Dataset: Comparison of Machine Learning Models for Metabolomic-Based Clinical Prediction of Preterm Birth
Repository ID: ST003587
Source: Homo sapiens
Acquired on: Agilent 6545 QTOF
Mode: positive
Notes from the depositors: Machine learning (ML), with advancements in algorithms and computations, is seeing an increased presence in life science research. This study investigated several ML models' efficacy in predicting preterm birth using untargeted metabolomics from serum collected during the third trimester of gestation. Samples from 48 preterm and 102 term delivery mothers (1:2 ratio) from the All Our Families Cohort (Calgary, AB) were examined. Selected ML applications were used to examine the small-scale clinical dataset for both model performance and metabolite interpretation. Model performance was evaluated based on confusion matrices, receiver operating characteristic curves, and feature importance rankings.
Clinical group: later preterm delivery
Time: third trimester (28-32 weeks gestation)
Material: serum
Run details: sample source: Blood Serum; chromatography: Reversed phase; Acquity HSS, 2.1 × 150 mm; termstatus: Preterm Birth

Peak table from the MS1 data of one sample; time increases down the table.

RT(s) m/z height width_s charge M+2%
632 311.145 3.4e2 5 - -
632 614.893 3.1e2 9 - -
633 495.342 3.7e2 7 - -
633 112.966 3.5e2 3 - -
633 283.188 3.2e2 2 - -
633 497.318 1.1e3 11 2 -
633 547.380 3.5e2 7 - -
634 69.993 4.7e2 9 - -
634 90.976 2.6e2 3 - -
634 92.006 3.2e2 4 - -
635 737.500 6.0e2 9 - -
635 614.391 4.3e2 12 - -
635 397.197 5.9e2 5 - -
636 592.378 6.0e2 13 - -
637 80.940 3.3e2 2 - -
637 130.966 3.1e2 5 - -
637 92.006 2.9e2 5 - -
638 399.198 3.2e2 3 - -
638 475.807 6.2e2 11 - -
638 472.827 5.3e2 12 2 -
638 317.208 3.6e2 3 - -
638 589.901 3.1e2 9 - -
638 123.964 3.0e2 2 - -
639 236.164 4.2e2 3 - -
639 475.305 1.1e3 12 - -
639 262.144 9.3e2 3 - -
639 399.250 4.3e2 2 - -
639 113.963 3.4e2 5 - -
639 299.162 3.1e2 2 - -
639 186.981 2.3e2 2 - -
640 199.093 4.8e2 4 - -
640 464.311 4.8e2 4 - -
641 415.301 3.2e2 11 - -
641 592.880 4.4e2 11 - -
641 145.955 2.5e2 3 - -
642 283.224 4.7e2 7 - -
642 567.887 4.7e2 12 - -
642 570.365 6.6e2 14 2 -
642 319.223 3.3e2 7 - -
642 130.966 2.7e2 5 - -
643 224.164 2.8e2 6 - -
643 186.981 2.8e2 9 - -
643 250.178 3.3e2 16 - -
644 693.474 5.1e2 11 - -
644 371.275 6.9e2 12 - -
644 568.389 2.8e2 2 - -
645 453.291 9.1e2 11 2 -
645 311.145 2.8e2 13 - -
646 397.197 5.8e2 7 - -
646 450.814 4.6e2 13 - -
647 100.076 3.0e2 4 - -
647 327.250 6.1e2 15 - -
648 101.071 4.1e2 21 - -
649 140.068 3.5e2 18 - -
650 548.853 4.7e2 12 - -
650 545.874 4.7e2 12 - -
651 90.976 2.9e2 3 - -
651 548.352 7.8e2 12 - -
651 438.287 3.3e2 5 - -
652 298.345 2.9e2 4 - -
652 201.976 2.4e2 3 - -
652 428.801 3.0e2 3 - -
653 643.412 2.7e2 4 - -
653 319.223 2.9e2 4 - -
654 526.840 4.3e2 13 - -
654 402.263 3.6e2 2 - -
654 431.278 6.2e2 12 - -
654 314.305 3.4e2 2 - -
655 349.177 3.7e2 2 - -
655 649.448 3.2e2 6 - -
655 311.145 2.9e2 2 - -
655 91.007 9.0e2 160 - -
656 428.800 2.6e2 2 - -
656 324.216 6.8e2 4 - -
657 327.250 5.0e2 7 - -
657 431.779 3.0e2 6 - -
657 279.159 9.8e2 5 - -
657 579.290 3.9e2 2 - -
657 371.276 3.3e2 3 - -
657 250.178 3.0e2 3 - -
657 180.138 2.6e2 3 - -
657 149.024 9.4e2 5 - -
658 526.339 7.2e2 12 - -
658 411.092 4.4e2 2 - -
658 269.207 3.0e2 3 - -
658 123.964 2.7e2 2 - -
658 98.961 4.4e2 130 - -
658 437.192 3.2e2 16 - -
659 523.861 5.2e2 12 - -
659 107.966 4.6e2 41 - -
660 254.247 3.9e2 9 - -
660 546.486 3.4e2 2 - -
660 92.006 3.5e2 3 - -
661 381.192 4.0e2 3 - -
661 409.265 3.5e2 11 - -
661 354.262 3.3e2 2 - -
661 80.940 2.8e2 2 - -
662 621.398 3.6e2 8 - -
663 504.326 9.5e2 11 - -
663 340.393 5.6e2 21 - -
664 319.223 3.0e2 4 - -
664 100.076 3.0e2 4 - -
664 201.976 2.9e2 5 - -
665 501.848 4.1e2 9 - -
665 69.993 3.4e2 19 - -
665 504.828 4.4e2 10 - -
665 247.167 3.3e2 6 - -
665 327.228 4.6e2 3 - -
666 311.145 2.5e2 5 - -
667 599.386 4.4e2 9 - -
667 327.250 5.1e2 10 - -
667 130.160 3.4e2 7 - -
668 92.503 4.8e2 24 - -
670 90.976 2.8e2 3 - -
670 186.981 3.3e2 19 - -
670 482.814 3.0e2 6 - -
670 89.507 2.9e2 5 - -
671 145.955 3.0e2 2 - -
672 479.835 3.5e2 6 - -
673 484.471 3.9e2 3 - -
673 437.192 3.0e2 5 - -
673 392.191 2.6e2 4 - -
673 577.373 4.9e2 12 - -
674 482.315 6.8e2 11 - -
674 380.191 3.6e2 3 - -
674 366.206 6.8e2 3 - -
674 130.159 2.7e2 4 - -
675 140.068 3.0e2 6 - -
676 311.145 2.8e2 7 - -
676 368.423 2.7e2 2 - -
677 551.353 3.8e2 5 - -
677 250.178 3.1e2 7 - -
678 307.188 2.9e2 3 - -
678 414.327 2.9e2 7 - -
679 439.187 3.7e2 3 - -
679 507.328 4.1e2 6 - -
679 247.166 2.7e2 4 - -
679 437.192 3.6e2 9 - -
680 375.249 5.4e2 8 - -
680 463.302 4.8e2 8 - -
680 92.006 2.4e2 2 - -
681 419.276 3.9e2 6 - -
681 555.360 3.8e2 11 - -
681 311.145 3.3e2 3 - -
681 226.951 2.6e2 4 - -
681 460.300 4.8e2 13 - -
681 384.251 3.0e2 3 - -
682 92.503 4.0e2 11 - -
682 140.068 3.4e2 6 - -
682 392.191 2.9e2 2 - -
685 130.159 3.8e2 2 - -
685 180.138 2.9e2 3 - -
685 311.145 2.6e2 3 - -
686 78.999 3.9e2 21 - -
686 80.940 4.6e2 22 - -
686 384.252 3.1e2 2 - -
687 313.214 3.4e2 2 - -
688 140.068 3.0e2 7 - -
688 119.960 2.6e2 4 - -
689 226.951 3.3e2 8 - -
689 130.159 3.1e2 4 - -
690 92.503 3.7e2 4 - -
690 311.145 2.8e2 4 - -
690 533.347 3.9e2 10 - -
691 437.193 2.8e2 3 - -
692 224.164 4.0e2 34 - -
696 130.159 3.9e2 16 - -
697 511.333 3.1e2 5 - -
698 369.427 1.1e3 20 - -
698 92.503 3.0e2 6 - -
698 140.068 3.0e2 3 - -
699 311.145 3.2e2 5 - -
700 425.214 4.6e2 3 - -
701 69.994 2.9e2 5 - -
701 101.071 4.0e2 52 - -
702 311.218 3.8e2 2 - -
703 311.146 3.1e2 3 - -
704 437.192 3.6e2 13 - -
705 254.247 2.7e2 2 - -
706 341.265 1.1e3 4 - -
706 385.291 3.6e2 2 - -
707 309.203 1.1e3 3 - -
707 311.145 3.0e2 17 - -
707 332.279 2.9e2 2 - -
709 180.138 3.3e2 10 - -
710 414.326 3.2e2 33 - -
714 78.999 2.9e2 3 - -
714 92.504 2.8e2 4 - -
715 145.985 4.9e2 87 - -
715 82.938 2.7e2 3 - -
716 437.192 3.5e2 15 - -
717 566.621 5.2e2 22 - -
717 466.533 9.2e2 6 1 -
719 186.981 3.0e2 5 - -
719 564.606 7.8e2 17 - -
719 355.281 1.0e3 8 - -
720 378.357 3.4e2 8 - -
720 565.609 4.1e2 6 - -
722 460.361 5.5e2 3 - -
722 140.068 5.6e2 8 - -
722 326.161 4.0e2 3 - -
722 82.938 2.5e2 4 - -
722 123.080 3.4e2 4 - -
724 485.110 2.7e2 3 - -
725 123.964 4.5e2 99 - -
725 216.923 3.1e2 2 - -
728 282.277 2.5e2 4 - -
728 121.966 8.3e2 125 - -
728 254.247 3.2e2 6 - -
729 247.166 4.8e2 78 - -
730 101.071 4.0e2 22 - -
730 105.953 9.2e2 118 - -
730 180.138 4.3e2 156 - -
730 378.356 2.6e2 3 - -
730 203.931 3.1e2 17 - -
731 240.233 2.8e2 2 - -
732 329.247 4.9e2 3 - -
732 230.248 2.9e2 2 - -
732 100.112 9.7e2 157 - -
732 385.166 6.2e2 4 - -
732 373.211 4.5e2 3 - -
732 124.087 1.1e3 139 - -
733 441.203 3.2e2 2 - -
733 437.192 3.1e2 5 - -
733 333.276 2.8e2 3 - -
734 450.320 3.2e2 2 - -
734 123.080 3.8e2 4 - -
734 427.243 3.0e2 3 - -
735 314.268 6.5e2 4 - -
735 352.177 5.9e2 5 - -
736 134.118 1.1e3 83 - -
736 311.147 4.4e2 16 - -
736 90.976 3.3e2 4 - -
736 122.097 6.2e2 123 - -
737 254.247 3.2e2 6 - -
738 437.192 3.1e2 5 - -
738 365.135 3.0e2 15 - -
738 520.580 5.8e2 9 - -
739 224.164 5.3e2 185 - -
739 551.631 3.0e2 3 - -
739 566.621 2.9e2 3 - -
740 80.940 4.3e2 80 - -
740 203.931 3.6e2 12 - -
740 130.159 4.3e2 117 - -
741 111.020 6.2e2 142 - -
741 349.210 4.9e2 3 - -
741 140.068 3.6e2 13 - -
741 355.281 3.5e2 9 - -
741 230.249 3.3e2 5 - -
741 417.198 2.8e2 2 - -
742 460.268 5.6e2 30 - -
742 429.153 4.6e2 3 - -
742 305.246 7.5e2 4 - -
743 508.580 5.1e2 8 - -
743 91.008 3.1e2 3 - -
744 100.956 3.3e2 10 - -
744 254.247 3.2e2 2 - -
744 576.330 3.2e2 2 - -
744 139.987 5.7e2 23 - -
744 75.945 3.6e2 13 - -
745 282.278 3.5e2 5 - -
745 98.961 8.7e2 13 - -
745 161.969 4.2e2 10 - -
745 99.969 3.5e2 5 - -
745 145.955 7.7e2 13 - -
745 284.909 2.8e2 1 - -
746 566.621 3.6e2 7 - -
746 118.967 4.0e2 10 - -
746 140.995 5.0e2 13 - -
746 203.931 2.6e2 3 - -
747 116.972 9.5e2 14 - -
747 254.247 3.6e2 6 - -
748 568.565 7.9e2 5 - -
748 405.154 9.1e2 5 - -
748 727.272 4.7e2 2 - -
748 376.317 4.6e2 4 - -
748 365.135 3.0e2 7 - -
748 559.395 2.7e2 2 - -
749 140.068 8.9e2 3 - -
749 90.976 5.6e2 4 - -
749 341.158 5.1e2 6 - -
749 463.338 4.1e2 4 - -
749 282.278 3.1e2 2 - -
749 437.192 5.3e2 6 - -
749 489.354 3.9e2 4 - -
749 407.149 3.6e2 4 - -
749 535.395 7.4e2 3 - -
749 266.173 3.0e2 3 - -
750 80.947 2.7e2 3 - -
750 509.380 6.4e2 3 - -
750 157.084 3.4e2 4 - -
751 381.202 3.3e2 1 - -
752 117.959 3.5e2 5 - -
752 566.622 2.8e2 4 - -
752 75.945 3.6e2 5 - -
754 186.981 1.1e3 18 - -
754 117.980 3.2e2 9 - -
754 100.956 3.7e2 6 - -
755 140.995 5.6e2 18 - -
756 161.969 4.4e2 16 - -
756 101.071 3.7e2 5 - -
757 118.967 3.7e2 12 - -
758 350.212 4.8e2 4 - -
758 243.884 3.4e2 6 - -
759 548.611 4.0e2 7 - -
760 203.931 3.9e2 31 - -
760 430.913 2.8e2 5 - -
760 536.611 3.6e2 9 - -
760 101.071 2.8e2 2 - -
764 90.976 3.1e2 4 - -
764 363.181 5.3e2 3 - -
764 708.508 2.7e2 2 - -
764 101.071 3.8e2 2 - -
765 111.020 3.3e2 3 - -
767 101.071 3.3e2 5 - -
767 708.511 2.8e2 3 - -
767 362.924 2.5e2 3 - -
768 90.976 3.4e2 6 - -
769 123.964 3.0e2 7 - -
769 226.217 2.3e2 4 - -
771 437.192 3.2e2 17 - -
772 139.987 3.2e2 7 - -
773 369.297 3.5e2 3 - -
773 491.370 1.1e3 4 - -
773 513.351 4.7e2 4 - -
773 514.445 2.9e2 1 - -
773 469.387 6.3e2 3 - -
774 140.995 3.0e2 3 - -
777 250.178 6.6e2 4 - -
777 107.966 6.1e2 126 - -
777 294.938 4.8e2 82 - -
778 491.369 1.2e3 3 1 -
778 489.354 4.7e2 4 - -
778 537.411 4.4e2 2 - -
778 218.920 3.4e2 2 - -
778 90.976 1.2e3 3 - -
778 583.393 7.9e2 3 - -
778 243.941 7.5e2 40 - -
778 354.193 5.0e2 6 - -
778 513.352 4.4e2 3 - -
778 424.281 4.1e2 4 - -
778 441.297 3.4e2 3 - -
778 80.947 2.7e2 8 - -
778 586.503 7.3e2 4 1 -
778 266.173 6.8e2 4 - -
778 437.192 6.6e2 8 - -
778 362.925 3.6e2 6 - -
778 675.378 3.1e2 2 - -
779 515.368 4.4e2 3 - -
779 476.295 3.1e2 2 - -
779 493.324 2.9e2 3 - -
779 140.068 7.6e2 5 - -
779 397.215 4.9e2 6 - -
779 685.435 3.1e2 3 - -
780 396.223 3.3e2 5 - -
782 407.332 3.6e2 3 - -
782 430.912 4.3e2 61 - -
783 429.404 4.1e2 4 - -
783 80.939 3.1e2 3 - -
783 90.507 3.6e2 4 - -
784 140.995 3.6e2 3 - -
784 98.961 3.5e2 4 - -
785 460.268 5.1e2 20 - -
785 139.987 2.9e2 3 - -
785 708.510 4.4e2 16 - -
787 407.169 3.2e2 4 - -
787 406.328 1.1e3 9 - -
787 140.068 6.3e2 3 - -
787 339.181 5.7e2 5 - -
787 437.193 3.6e2 3 - -
787 535.396 3.6e2 2 - -
787 514.445 2.9e2 2 - -
787 240.232 2.7e2 3 - -
787 269.209 2.6e2 3 - -
788 585.409 9.1e2 3 1 -
788 607.389 3.3e2 2 - -
788 586.503 6.3e2 3 - -
788 218.920 3.4e2 9 - -
789 216.923 8.6e2 56 - -
789 254.247 4.2e2 43 - -
791 388.210 3.1e2 5 - -
791 226.217 2.6e2 1 - -
792 437.191 2.5e2 2 - -
793 203.931 3.0e2 12 - -
793 161.968 3.5e2 5 - -
793 337.104 3.1e2 4 - -
793 504.322 3.4e2 2 - -
793 123.964 3.0e2 3 - -
794 101.071 2.6e2 2 - -
795 352.896 2.9e2 6 - -
796 122.097 5.0e2 35 - -
796 414.326 5.3e2 176 - -
800 494.565 3.5e2 6 - -
800 123.964 3.1e2 4 - -
801 80.940 4.1e2 11 - -
801 111.020 3.6e2 5 - -
803 91.504 3.0e2 6 - -
803 118.967 2.5e2 4 - -
804 563.427 3.4e2 4 - -
804 90.976 3.0e2 9 - -
